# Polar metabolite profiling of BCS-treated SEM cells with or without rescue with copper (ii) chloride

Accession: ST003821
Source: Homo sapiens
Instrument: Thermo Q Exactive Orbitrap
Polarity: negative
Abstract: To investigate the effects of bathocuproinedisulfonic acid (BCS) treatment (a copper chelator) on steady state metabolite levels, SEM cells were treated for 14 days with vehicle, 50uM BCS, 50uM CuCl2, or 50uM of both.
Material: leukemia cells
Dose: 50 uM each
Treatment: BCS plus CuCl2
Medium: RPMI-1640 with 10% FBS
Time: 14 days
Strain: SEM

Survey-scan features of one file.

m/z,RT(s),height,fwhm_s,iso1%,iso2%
368.925,706,1.2e5,19,-,-
365.931,707,3.0e5,18,-,-
282.994,707,3.0e5,17,-,-
267.036,707,1.8e5,18,-,-
287.953,708,2.0e6,17,-,-
143.108,708,1.3e6,464,-,-
209.030,708,8.6e5,18,-,-
744.088,708,2.9e5,11,-,-
88.965,708,2.5e5,6,-,-
166.044,708,1.1e5,70,-,-
617.956,709,3.6e5,12,-,-
192.962,709,3.1e5,14,-,-
402.926,709,2.9e5,11,-,-
300.076,709,1.4e5,15,-,-
120.977,709,1.2e5,14,-,-
510.957,709,1.1e5,6,17,-
305.063,710,4.1e5,11,-,-
226.932,710,2.7e5,6,-,-
371.539,710,2.2e5,11,-,-
262.025,710,1.5e5,9,-,-
304.996,710,1.5e5,6,-,-
209.976,711,1.9e6,14,-,-
270.939,711,1.8e6,18,-,-
290.947,711,1.3e6,12,11,9
204.980,711,8.6e5,8,-,-
289.949,711,8.4e5,17,-,-
132.995,711,7.5e5,11,-,-
263.022,711,7.5e5,8,8,-
376.895,711,7.1e5,6,15,7
307.011,711,5.7e5,8,9,-
88.985,711,4.6e5,6,-,-
88.985,711,4.5e5,9,-,-
88.991,711,4.3e5,11,-,-
282.957,711,4.0e5,6,-,-
269.943,711,3.8e5,17,-,-
138.988,711,2.8e5,15,-,-
186.965,711,2.3e5,14,-,-
131.999,711,2.1e5,11,-,-
349.904,711,2.0e5,12,-,-
277.001,711,1.8e5,6,-,-
203.983,711,1.8e5,9,-,-
233.011,711,1.7e5,8,-,-
306.015,711,1.5e5,6,-,-
234.903,711,1.4e5,9,-,-
149.954,711,1.4e5,9,-,-
197.958,711,1.4e5,21,-,-
114.984,711,1.3e5,12,-,-
264.946,711,1.3e5,5,-,-
261.006,711,1.2e5,5,-,-
84.009,711,1.1e5,40,-,-
88.983,711,1.1e5,9,-,-
272.936,711,1.1e5,16,-,-
281.961,711,1.0e5,6,-,-
178.983,711,1.0e5,11,-,-
200.965,712,1.4e6,17,-,-
128.968,712,6.4e5,12,16,17
312.943,712,3.8e5,15,19,-
211.972,712,3.3e5,14,-,-
88.966,712,3.3e5,6,-,-
200.953,712,2.5e5,11,-,-
88.992,712,2.2e5,11,-,-
308.073,712,2.1e5,11,-,-
306.926,712,2.0e5,11,-,-
314.946,712,1.9e5,12,9,-
144.946,712,1.6e5,14,-,-
324.899,712,1.4e5,8,-,-
236.969,712,1.3e5,7,-,-
618.958,712,1.1e5,14,-,-
216.939,712,1.1e5,14,-,-
617.156,714,8.7e5,11,24,10
110.970,714,7.9e5,18,-,-
348.917,714,3.9e5,19,-,-
221.939,714,3.3e5,12,-,-
202.942,714,3.1e5,15,-,-
424.908,714,1.4e5,11,-,-
424.920,714,1.4e5,15,-,-
185.009,714,1.3e5,18,-,-
418.903,714,1.3e5,12,-,-
351.902,714,1.0e5,12,-,-
611.148,715,2.5e5,11,-,-
367.927,715,2.3e5,19,-,-
203.020,715,2.2e5,18,-,-
271.939,715,2.0e5,17,-,-
673.077,715,1.5e5,12,52,74
392.924,715,1.3e5,16,-,-
128.981,715,1.1e5,15,-,-
166.975,717,4.6e5,12,-,-
198.954,717,4.2e5,26,-,-
588.076,717,3.6e5,11,22,-
237.004,717,2.3e5,15,-,-
312.930,717,1.1e5,15,-,-
366.928,718,1.2e6,18,-,-
239.020,718,2.7e5,14,16,-
115.004,718,3.1e5,17,-,-
444.905,718,1.8e5,16,27,27
218.994,718,1.1e5,14,-,-
452.083,719,1.6e5,9,-,-
233.030,720,6.9e5,16,9,-
409.976,721,5.0e5,15,28,10
390.982,721,2.7e5,14,-,-
